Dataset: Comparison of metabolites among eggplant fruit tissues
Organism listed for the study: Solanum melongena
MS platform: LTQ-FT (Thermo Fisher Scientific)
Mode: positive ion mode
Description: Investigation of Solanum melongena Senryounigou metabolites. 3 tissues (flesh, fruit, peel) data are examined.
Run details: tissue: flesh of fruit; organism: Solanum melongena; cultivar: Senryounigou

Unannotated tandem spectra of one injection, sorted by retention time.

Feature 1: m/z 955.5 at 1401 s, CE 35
> 70 %: m/z 910.5
30–70 %: m/z 414.5,722.5,911.6
10–30 %: m/z 378.4,396.4,415.5,723.5,764.5,892.6,912.6,936.4
≤ 10 %: m/z 765.6,893.6

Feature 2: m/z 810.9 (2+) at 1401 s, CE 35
> 70 %: m/z 680.1,736.4
30–70 %: m/z 737.0,788.1
10–30 %: m/z 665.9,666.5,681.1,722.7,737.6,793.3,1164.6,1165.7,1221.6
≤ 10 %: m/z 794.1

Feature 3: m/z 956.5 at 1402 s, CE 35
> 70 %: m/z 414.5,910.5
30–70 %: m/z 911.6
10–30 %: m/z 378.4,396.4,415.5,722.5,723.6,764.5,892.5,893.6,912.7,936.5
≤ 10 %: m/z 576.5

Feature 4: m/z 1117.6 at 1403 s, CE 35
> 70 %: m/z 415.4
10–30 %: m/z 397.3,577.4,809.4
≤ 10 %: m/z 361.1,378.9,540.9,543.5,559.1,629.2,647.2,723.3,807.5,954.9

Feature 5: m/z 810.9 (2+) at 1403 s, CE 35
> 70 %: m/z 680.2,736.4,737.1
30–70 %: m/z 666.2,722.7,1164.6
10–30 %: m/z 681.2,727.8,738.0,788.2,793.2,1065.5,1165.6,1221.6

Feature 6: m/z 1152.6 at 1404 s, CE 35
> 70 %: m/z 1117.3
≤ 10 %: m/z 415.3,577.4,723.3,1116.6

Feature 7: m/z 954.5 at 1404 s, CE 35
> 70 %: m/z 910.6
30–70 %: m/z 414.4,722.5,911.6
10–30 %: m/z 378.4,396.4,764.5,892.6,936.6
≤ 10 %: m/z 415.5,723.6,765.5,850.6,893.5

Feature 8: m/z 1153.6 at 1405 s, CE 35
> 70 %: m/z 1117.3
10–30 %: m/z 1118.4
≤ 10 %: m/z 415.4,577.3,723.2

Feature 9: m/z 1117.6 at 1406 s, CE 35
> 70 %: m/z 415.3
30–70 %: m/z 577.3
10–30 %: m/z 361.1,379.1,397.3
≤ 10 %: m/z 395.3,559.3,647.2,665.3,723.4,807.4,809.4,951.5,955.0

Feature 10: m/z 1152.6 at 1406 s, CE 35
> 70 %: m/z 1117.3
≤ 10 %: m/z 397.3,415.4,577.3,955.4

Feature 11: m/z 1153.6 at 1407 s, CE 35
> 70 %: m/z 1117.3
30–70 %: m/z 1118.4
≤ 10 %: m/z 415.3,577.3,809.2

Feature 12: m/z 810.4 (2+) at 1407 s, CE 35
> 70 %: m/z 736.4,737.1
30–70 %: m/z 666.1,679.9,680.6,1164.6
10–30 %: m/z 722.7,738.1,787.9,788.6,1065.5,1066.6,1165.6,1221.6

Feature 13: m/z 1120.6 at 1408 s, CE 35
> 70 %: m/z 415.3,416.3
30–70 %: m/z 578.3
10–30 %: m/z 379.9,397.3,398.3,417.3,577.2,810.4,956.0
≤ 10 %: m/z 579.4,665.2,666.4,809.2

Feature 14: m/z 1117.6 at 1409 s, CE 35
> 70 %: m/z 415.4
10–30 %: m/z 397.4,577.4
≤ 10 %: m/z 343.2,361.0,379.0,541.1,629.4,647.2,723.5,809.4,954.7,955.4,1081.4

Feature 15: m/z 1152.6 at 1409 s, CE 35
> 70 %: m/z 1117.3
≤ 10 %: m/z 415.4,577.4

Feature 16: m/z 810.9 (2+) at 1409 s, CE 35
> 70 %: m/z 736.7
30–70 %: m/z 680.1
10–30 %: m/z 666.1,681.0,722.4,737.6,788.2,793.2,1164.6,1165.5,1221.6
≤ 10 %: m/z 723.1,727.8,1222.7

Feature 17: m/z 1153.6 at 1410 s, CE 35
> 70 %: m/z 1117.3
10–30 %: m/z 1118.4
≤ 10 %: m/z 415.3,577.4,723.3

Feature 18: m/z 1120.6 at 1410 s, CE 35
> 70 %: m/z 415.4,416.4
30–70 %: m/z 578.4
10–30 %: m/z 379.2,398.5,417.4,577.3,665.4,724.1,809.6,810.4,956.2,1101.7,1102.6

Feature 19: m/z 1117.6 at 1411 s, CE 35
> 70 %: m/z 415.4
10–30 %: m/z 397.3,577.4
≤ 10 %: m/z 361.2,379.2,416.6,629.3,665.4,722.8,723.4,809.4,954.7,955.4,1081.8

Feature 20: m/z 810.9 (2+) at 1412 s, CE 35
> 70 %: m/z 736.6
30–70 %: m/z 680.1
10–30 %: m/z 665.8,666.6,681.1,722.6,737.6,788.1,1164.5,1221.7
≤ 10 %: m/z 793.6,1065.5,1066.5,1165.6

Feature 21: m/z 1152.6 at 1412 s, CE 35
> 70 %: m/z 1117.3
≤ 10 %: m/z 415.3,577.3,809.4,955.4,1038.0,1112.8

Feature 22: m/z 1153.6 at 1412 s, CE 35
> 70 %: m/z 1117.4
30–70 %: m/z 1118.4
≤ 10 %: m/z 415.3,577.3,578.4

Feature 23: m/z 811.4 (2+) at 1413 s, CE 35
> 70 %: m/z 736.7
30–70 %: m/z 680.1
10–30 %: m/z 665.9,681.2,722.6,737.6,788.1,1164.6,1165.6
≤ 10 %: m/z 666.6,728.1,793.7,1065.6,1221.6

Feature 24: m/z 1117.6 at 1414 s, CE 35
> 70 %: m/z 415.3
30–70 %: m/z 577.3
10–30 %: m/z 397.2
≤ 10 %: m/z 343.2,379.3,559.5,647.3,723.5,809.1,809.8,935.2,954.8,955.5,956.6

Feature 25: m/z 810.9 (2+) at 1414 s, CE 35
> 70 %: m/z 736.7
30–70 %: m/z 680.1
10–30 %: m/z 665.8,666.7,681.0,722.7,737.5,788.1,1164.6,1165.6
≤ 10 %: m/z 793.2,794.0,1065.5,1221.6

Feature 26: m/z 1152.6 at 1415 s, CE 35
> 70 %: m/z 1117.4
≤ 10 %: m/z 397.3,415.4,497.3,577.3,723.1,807.5,943.9,961.3,1121.8,1132.4

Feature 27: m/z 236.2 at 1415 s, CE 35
> 70 %: m/z 86.1
≤ 10 %: m/z 87.0

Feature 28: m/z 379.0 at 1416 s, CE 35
> 70 %: m/z 310.0
10–30 %: m/z 311.1,312.0

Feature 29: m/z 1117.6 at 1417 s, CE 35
> 70 %: m/z 415.4
30–70 %: m/z 577.4
10–30 %: m/z 397.3
≤ 10 %: m/z 361.2,378.9,416.3,507.5,523.3,543.4,647.3,723.5,809.3,954.8,1040.5

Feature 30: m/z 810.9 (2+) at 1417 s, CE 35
> 70 %: m/z 736.6
30–70 %: m/z 680.1
10–30 %: m/z 666.0,681.1,722.4,737.6,788.2,1164.6,1165.6
≤ 10 %: m/z 723.2,727.6,1065.6,1066.6,1221.6

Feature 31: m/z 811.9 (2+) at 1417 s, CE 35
> 70 %: m/z 736.4,737.0
30–70 %: m/z 679.9,680.6,788.1,1164.5
10–30 %: m/z 666.2,722.7,737.6,1065.6,1165.6,1221.6
≤ 10 %: m/z 789.0,1222.7

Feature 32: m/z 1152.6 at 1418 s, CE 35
> 70 %: m/z 1117.4
10–30 %: m/z 415.4
≤ 10 %: m/z 360.8,443.3,577.6,807.5,874.9,997.3,1004.6,1045.6,1095.9,1118.0,1132.5,1133.7

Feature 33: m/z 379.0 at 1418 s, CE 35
> 70 %: m/z 310.0
10–30 %: m/z 311.0,312.1

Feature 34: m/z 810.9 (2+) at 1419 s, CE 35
> 70 %: m/z 736.6
30–70 %: m/z 680.1
10–30 %: m/z 666.0,722.7,737.6,788.2,1065.6,1164.6
≤ 10 %: m/z 681.2,793.2,1066.6,1165.5,1221.6,1222.5

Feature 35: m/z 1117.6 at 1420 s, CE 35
> 70 %: m/z 415.3
30–70 %: m/z 577.3
10–30 %: m/z 379.0,397.3,723.2,954.9
≤ 10 %: m/z 343.5,361.3,399.5,508.6,611.3,757.4,809.3,1081.4

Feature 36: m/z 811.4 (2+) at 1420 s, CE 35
> 70 %: m/z 736.7
30–70 %: m/z 680.1
10–30 %: m/z 666.1,681.2,722.7,737.6,788.1,1164.6,1165.6
≤ 10 %: m/z 727.7,793.1,1065.5,1221.7,1222.6

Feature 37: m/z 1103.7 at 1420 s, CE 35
> 70 %: m/z 665.4
30–70 %: m/z 666.4,1043.4
10–30 %: m/z 486.3,647.4,667.4,892.6,1044.4,1083.6,1084.7
≤ 10 %: m/z 485.4,607.4,648.5,1045.4

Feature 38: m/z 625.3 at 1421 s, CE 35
> 70 %: m/z 607.4
30–70 %: m/z 413.2
10–30 %: m/z 395.4,414.3,593.4,608.4
≤ 10 %: m/z 195.2,324.2,381.4,396.5,411.2,448.5,594.3,609.4

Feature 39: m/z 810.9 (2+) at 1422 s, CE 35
> 70 %: m/z 736.7
30–70 %: m/z 680.1
10–30 %: m/z 666.0,680.9,722.7,737.6,788.1,1164.6,1165.5
≤ 10 %: m/z 793.7,994.4,1065.5,1221.6,1222.6

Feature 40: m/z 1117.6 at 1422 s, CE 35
> 70 %: m/z 415.3
10–30 %: m/z 397.4,577.5,808.9,809.6,937.4,953.6,955.2
≤ 10 %: m/z 629.3,724.4,791.6,807.3,833.6,1099.6

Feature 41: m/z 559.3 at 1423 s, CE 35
> 70 %: m/z 541.4,542.4
30–70 %: m/z 435.3,472.0,523.4,524.4
10–30 %: m/z 340.3,368.1,417.4,453.4,462.5,468.7,525.5,543.2

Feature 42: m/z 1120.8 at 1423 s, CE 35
> 70 %: m/z 1102.5
30–70 %: m/z 666.3,1044.3,1101.7
10–30 %: m/z 415.5,416.3,648.2,665.3,667.5,1084.6,1103.5
≤ 10 %: m/z 483.1,893.6,1045.5

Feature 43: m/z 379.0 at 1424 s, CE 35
> 70 %: m/z 310.0
10–30 %: m/z 311.0,312.0

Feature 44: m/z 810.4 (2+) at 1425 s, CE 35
> 70 %: m/z 736.6
30–70 %: m/z 680.1
10–30 %: m/z 666.6,681.1,722.5,737.6,788.1,1164.6,1165.5
≤ 10 %: m/z 665.9,723.2,793.2,1065.5,1221.6

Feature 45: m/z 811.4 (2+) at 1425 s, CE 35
> 70 %: m/z 736.7
30–70 %: m/z 680.1
10–30 %: m/z 666.2,722.6,737.6,788.1,793.5,1164.6,1165.6
≤ 10 %: m/z 681.0,727.8,1065.5,1221.7,1222.6

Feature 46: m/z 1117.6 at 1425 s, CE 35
> 70 %: m/z 415.2
30–70 %: m/z 809.3
10–30 %: m/z 361.2,397.3,416.4,577.5,599.4,665.2,752.5,925.1,937.0,955.2,967.4,1063.5

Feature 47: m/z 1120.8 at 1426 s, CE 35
> 70 %: m/z 1102.6
30–70 %: m/z 666.4,1084.5
10–30 %: m/z 665.4,892.3,893.4,1044.4,1101.8
≤ 10 %: m/z 415.3,647.4,834.9,902.5,1085.6,1088.6

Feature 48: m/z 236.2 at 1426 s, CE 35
> 70 %: m/z 86.1
≤ 10 %: m/z 87.0

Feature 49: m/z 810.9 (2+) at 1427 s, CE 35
> 70 %: m/z 736.7
30–70 %: m/z 680.1
10–30 %: m/z 666.1,722.7,737.6,788.3,1164.6,1165.6,1221.6
≤ 10 %: m/z 681.0,727.7,793.7,1065.6,1222.6

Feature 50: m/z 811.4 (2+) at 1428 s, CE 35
> 70 %: m/z 736.7
30–70 %: m/z 679.8,680.6
10–30 %: m/z 666.1,722.7,737.6,788.2,1164.6,1165.6
≤ 10 %: m/z 727.8,789.1,793.3,1221.6,1222.7

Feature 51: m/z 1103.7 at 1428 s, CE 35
> 70 %: m/z 665.3
30–70 %: m/z 666.4,1043.4
10–30 %: m/z 485.5,607.4,647.3,667.4,892.4,1044.5,1083.6,1084.7
≤ 10 %: m/z 339.2,648.5,893.5

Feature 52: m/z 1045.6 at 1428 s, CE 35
> 70 %: m/z 883.3
30–70 %: m/z 429.2
10–30 %: m/z 591.4,737.3,801.2,1010.2,1027.4
≤ 10 %: m/z 411.3,719.8,725.0,816.4,882.6,884.6,963.9

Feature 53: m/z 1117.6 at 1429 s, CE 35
> 70 %: m/z 415.3
30–70 %: m/z 397.4
10–30 %: m/z 379.4,413.7,679.8,835.1,906.3,908.6,934.5,955.2,1007.8,1082.3,1097.7,1098.7

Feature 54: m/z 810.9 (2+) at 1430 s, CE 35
> 70 %: m/z 736.6
30–70 %: m/z 680.1
10–30 %: m/z 666.2,681.1,723.2,737.6,788.1,1065.5,1164.6,1165.6
≤ 10 %: m/z 722.4,793.2,1221.6,1222.7

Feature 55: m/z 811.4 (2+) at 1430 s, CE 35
> 70 %: m/z 736.6
30–70 %: m/z 680.6
10–30 %: m/z 666.2,679.9,722.4,737.6,788.2,1164.6,1165.5
≤ 10 %: m/z 793.3,794.1,1065.5,1221.6,1222.6

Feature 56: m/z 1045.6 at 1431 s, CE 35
> 70 %: m/z 883.3
30–70 %: m/z 429.5
10–30 %: m/z 411.4,591.5,725.4,737.4,884.4
≤ 10 %: m/z 555.2,579.4,590.9,719.6,816.3,835.4,1010.4

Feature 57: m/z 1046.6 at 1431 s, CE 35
> 70 %: m/z 883.4
30–70 %: m/z 429.4
10–30 %: m/z 411.6,430.4,591.3,737.6,884.4
≤ 10 %: m/z 309.3,575.4,592.4,725.8,791.0,1010.3,1027.1

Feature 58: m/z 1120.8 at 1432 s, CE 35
> 70 %: m/z 1102.5
30–70 %: m/z 665.4,666.4,1044.4
10–30 %: m/z 415.4,416.5,893.5,964.5,1084.5,1101.7
≤ 10 %: m/z 570.5,648.5,1094.9,1103.4

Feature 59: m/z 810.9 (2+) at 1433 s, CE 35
> 70 %: m/z 736.6
30–70 %: m/z 680.1
10–30 %: m/z 665.9,681.2,722.7,737.6,788.2,1164.6,1165.6
≤ 10 %: m/z 666.7,994.5,1065.5,1221.6,1222.6

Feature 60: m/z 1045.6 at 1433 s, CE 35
> 70 %: m/z 883.4
30–70 %: m/z 429.4
10–30 %: m/z 411.3,591.5,737.4,884.5
≤ 10 %: m/z 453.5,635.3,701.5,823.3,865.9,925.7,1027.7,1028.4

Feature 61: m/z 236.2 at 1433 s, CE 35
> 70 %: m/z 86.0
≤ 10 %: m/z 87.1

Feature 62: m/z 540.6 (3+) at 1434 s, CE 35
> 70 %: m/z 736.6
10–30 %: m/z 491.4,737.6
≤ 10 %: m/z 456.2,475.0,492.1,498.0,498.9,509.7,510.6,525.7,680.1,681.0

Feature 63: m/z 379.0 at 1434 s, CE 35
> 70 %: m/z 310.0
30–70 %: m/z 312.0
10–30 %: m/z 311.0

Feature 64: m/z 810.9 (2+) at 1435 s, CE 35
> 70 %: m/z 736.6
30–70 %: m/z 679.8
10–30 %: m/z 665.9,666.6,680.4,681.1,737.6,788.1,1164.6,1165.6
≤ 10 %: m/z 722.4,723.1,1065.6,1221.7

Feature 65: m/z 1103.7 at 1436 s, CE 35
> 70 %: m/z 665.3
30–70 %: m/z 647.4,666.4,1043.4
10–30 %: m/z 485.3,486.4,607.4,892.4,1044.4,1083.5,1084.7
≤ 10 %: m/z 339.3,648.5,667.5

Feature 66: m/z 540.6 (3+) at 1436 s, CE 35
> 70 %: m/z 736.7
10–30 %: m/z 491.4,509.9,737.5
≤ 10 %: m/z 474.9,482.1,497.9,525.6,626.4,679.9,680.7

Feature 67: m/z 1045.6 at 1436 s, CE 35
> 70 %: m/z 883.3
30–70 %: m/z 884.4
10–30 %: m/z 419.1,429.5,591.3,608.3,642.2,809.6,817.6,845.8,852.3,865.5,992.5,1027.4

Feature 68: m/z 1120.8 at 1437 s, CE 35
> 70 %: m/z 666.4,1102.1
30–70 %: m/z 665.4,1044.7,1084.7,1102.8
10–30 %: m/z 607.5,648.6,892.5,893.4,1044.0,1045.5
≤ 10 %: m/z 965.9,1085.7

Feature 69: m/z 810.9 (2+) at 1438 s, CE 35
> 70 %: m/z 736.6
30–70 %: m/z 680.1
10–30 %: m/z 666.7,681.0,722.8,737.6,788.3,1164.5,1165.5
≤ 10 %: m/z 665.8,727.8,793.1,1065.5,1221.6

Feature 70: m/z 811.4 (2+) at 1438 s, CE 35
> 70 %: m/z 736.7
30–70 %: m/z 680.1
10–30 %: m/z 666.2,680.9,722.6,737.7,787.9,788.7,1164.6,1165.6
≤ 10 %: m/z 727.7,793.7,1065.6,1221.6

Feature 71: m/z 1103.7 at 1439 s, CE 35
> 70 %: m/z 665.3
30–70 %: m/z 666.3,1043.4
10–30 %: m/z 485.3,486.3,607.4,647.3,667.4,892.4,893.4,1044.5,1083.6,1084.7
≤ 10 %: m/z 339.3

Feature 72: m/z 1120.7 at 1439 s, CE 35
> 70 %: m/z 1102.6
30–70 %: m/z 666.5,1084.6
10–30 %: m/z 665.5,893.4,1044.0,1044.8
≤ 10 %: m/z 486.5,647.4,648.4,667.3,974.3,1022.7,1101.5

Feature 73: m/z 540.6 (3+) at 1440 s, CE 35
> 70 %: m/z 736.6
10–30 %: m/z 491.6,737.6
≤ 10 %: m/z 404.9,482.1,497.8,498.5,509.5,510.2,525.5,626.5,679.8,680.6,727.9

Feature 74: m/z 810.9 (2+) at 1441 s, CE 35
> 70 %: m/z 736.6
30–70 %: m/z 680.1
10–30 %: m/z 666.1,681.1,722.7,737.6,788.1,1164.6,1165.6,1221.6
≤ 10 %: m/z 727.7,793.8,1065.6,1222.6

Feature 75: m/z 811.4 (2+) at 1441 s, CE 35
> 70 %: m/z 736.7
30–70 %: m/z 680.1
10–30 %: m/z 666.1,681.1,722.7,737.6,788.6,1164.6,1165.6
≤ 10 %: m/z 727.7,787.9,793.1,1065.5,1221.7

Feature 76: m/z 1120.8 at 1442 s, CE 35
> 70 %: m/z 1102.6
30–70 %: m/z 666.3,1044.6
10–30 %: m/z 647.6,665.4,892.7,1084.7,1101.7,1103.5
≤ 10 %: m/z 1013.7,1039.8,1043.4,1086.0,1100.8

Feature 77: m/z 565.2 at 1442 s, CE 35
> 70 %: m/z 373.3
30–70 %: m/z 329.2,355.2
10–30 %: m/z 337.2,520.9,547.0
≤ 10 %: m/z 457.1,466.5,502.9,529.2,534.2,535.0,543.9,548.1

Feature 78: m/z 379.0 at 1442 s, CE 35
> 70 %: m/z 310.0
10–30 %: m/z 311.1,312.1

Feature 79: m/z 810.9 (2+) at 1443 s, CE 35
> 70 %: m/z 736.6
30–70 %: m/z 680.1
10–30 %: m/z 665.9,666.7,681.1,722.7,737.5,788.1,1164.6,1165.6
≤ 10 %: m/z 727.8,793.2,1065.5,1221.7

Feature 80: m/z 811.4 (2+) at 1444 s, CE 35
> 70 %: m/z 736.7
30–70 %: m/z 680.2
10–30 %: m/z 666.1,681.1,722.7,737.6,1164.6,1165.6
≤ 10 %: m/z 788.0,788.6,793.3,1065.6,1221.6,1222.6

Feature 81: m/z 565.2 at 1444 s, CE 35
> 70 %: m/z 373.2
30–70 %: m/z 329.2
10–30 %: m/z 355.3,521.0,547.2
≤ 10 %: m/z 337.3,466.5,503.2,528.6,529.2,532.0,534.3,534.9,548.9

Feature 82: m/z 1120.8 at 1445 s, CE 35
> 70 %: m/z 1102.5
30–70 %: m/z 666.4
10–30 %: m/z 665.4,893.4,1044.1,1044.8,1084.7,1101.5,1103.5
≤ 10 %: m/z 647.1,892.4,1030.5,1045.6,1093.8

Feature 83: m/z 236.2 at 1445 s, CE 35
> 70 %: m/z 86.1
≤ 10 %: m/z 87.1

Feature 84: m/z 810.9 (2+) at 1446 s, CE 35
> 70 %: m/z 736.4,737.1
30–70 %: m/z 679.8,680.6,1164.6
10–30 %: m/z 666.2,722.7,788.1,1065.5,1066.6,1165.6,1221.6,1222.6
≤ 10 %: m/z 994.6

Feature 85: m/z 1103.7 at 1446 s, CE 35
> 70 %: m/z 665.4
30–70 %: m/z 666.4,1043.5
10–30 %: m/z 485.4,647.3,648.4,667.3,892.5,1044.4,1045.5,1083.6,1084.7
≤ 10 %: m/z 486.4,607.5

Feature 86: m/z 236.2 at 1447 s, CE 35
> 70 %: m/z 86.1
≤ 10 %: m/z 87.1

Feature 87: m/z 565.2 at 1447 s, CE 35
> 70 %: m/z 373.2
30–70 %: m/z 329.2,355.2
10–30 %: m/z 521.1,534.2,547.2
≤ 10 %: m/z 374.0,439.5,502.9,529.2,533.5,534.9,549.1,550.7

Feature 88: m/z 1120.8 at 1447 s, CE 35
> 70 %: m/z 1102.7
30–70 %: m/z 665.5,666.5,1084.6
10–30 %: m/z 892.3,893.5,1044.6,1045.4,1101.7
≤ 10 %: m/z 578.3,860.7,971.6,1094.1,1100.8

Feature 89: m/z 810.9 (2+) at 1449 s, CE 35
> 70 %: m/z 736.7
30–70 %: m/z 680.1
10–30 %: m/z 665.8,681.1,737.6,788.2,1164.6,1165.6
≤ 10 %: m/z 666.6,722.5,723.2,1065.5,1221.6,1222.6

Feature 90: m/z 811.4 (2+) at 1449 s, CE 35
> 70 %: m/z 680.1,736.3,737.1
30–70 %: m/z 1164.6
10–30 %: m/z 665.9,666.6,681.1,722.4,723.0,788.2,793.7,1065.6,1165.6,1222.6

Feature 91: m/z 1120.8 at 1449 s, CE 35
> 70 %: m/z 1102.5
30–70 %: m/z 665.3,666.4,1044.4,1084.6
10–30 %: m/z 667.7,893.5,1043.4,1093.5,1101.8,1103.5
≤ 10 %: m/z 649.4,1039.5,1094.6
